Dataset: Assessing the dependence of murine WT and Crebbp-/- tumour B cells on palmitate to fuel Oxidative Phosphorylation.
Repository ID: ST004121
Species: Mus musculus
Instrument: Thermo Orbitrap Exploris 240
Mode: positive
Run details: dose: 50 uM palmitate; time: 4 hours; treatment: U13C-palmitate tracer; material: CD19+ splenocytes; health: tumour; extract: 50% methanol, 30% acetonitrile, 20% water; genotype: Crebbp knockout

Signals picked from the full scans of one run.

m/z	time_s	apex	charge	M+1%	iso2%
81.395	74	8.7e5	-	-	-
70.927	74	6.6e5	-	-	-
854.570	74	6.5e5	-	-	-
728.560	74	6.5e5	1	45	-
72.815	74	3.6e5	-	-	-
81.618	74	3.4e5	-	-	-
84.947	74	3.1e5	-	-	-
674.463	74	2.6e5	-	-	-
822.600	74	2.3e5	-	-	-
83.394	74	2.2e5	-	-	-
764.581	74	1.9e5	-	-	-
85.172	74	1.8e5	-	-	-
83.281	74	1.7e5	-	-	-
82.956	75	8.0e5	-	-	-
684.203	75	6.9e5	1	53	37
816.592	75	5.5e5	-	-	-
90.178	75	4.8e5	-	-	-
772.528	75	4.4e5	-	-	-
550.308	75	4.0e5	-	-	-
85.395	75	3.1e5	-	-	-
90.956	75	3.0e5	-	-	-
820.585	75	2.7e5	1	71	-
480.157	75	2.4e5	-	-	-
533.281	75	2.1e5	-	-	-
882.600	75	1.8e5	-	-	-
87.288	76	9.2e5	-	-	-
856.585	76	6.3e5	1	53	-
860.617	76	6.0e5	-	-	-
859.605	76	5.0e5	-	-	-
863.636	76	4.4e5	-	-	-
856.693	76	4.2e5	-	-	-
731.578	76	3.7e5	-	-	-
90.066	76	3.2e5	-	-	-
703.546	76	3.0e5	-	-	-
88.401	76	2.9e5	-	-	-
389.112	76	2.8e5	-	-	-
742.597	76	2.8e5	-	-	-
771.632	76	2.7e5	-	-	-
189.643	76	2.4e5	-	-	-
87.064	77	1.2e6	-	-	-
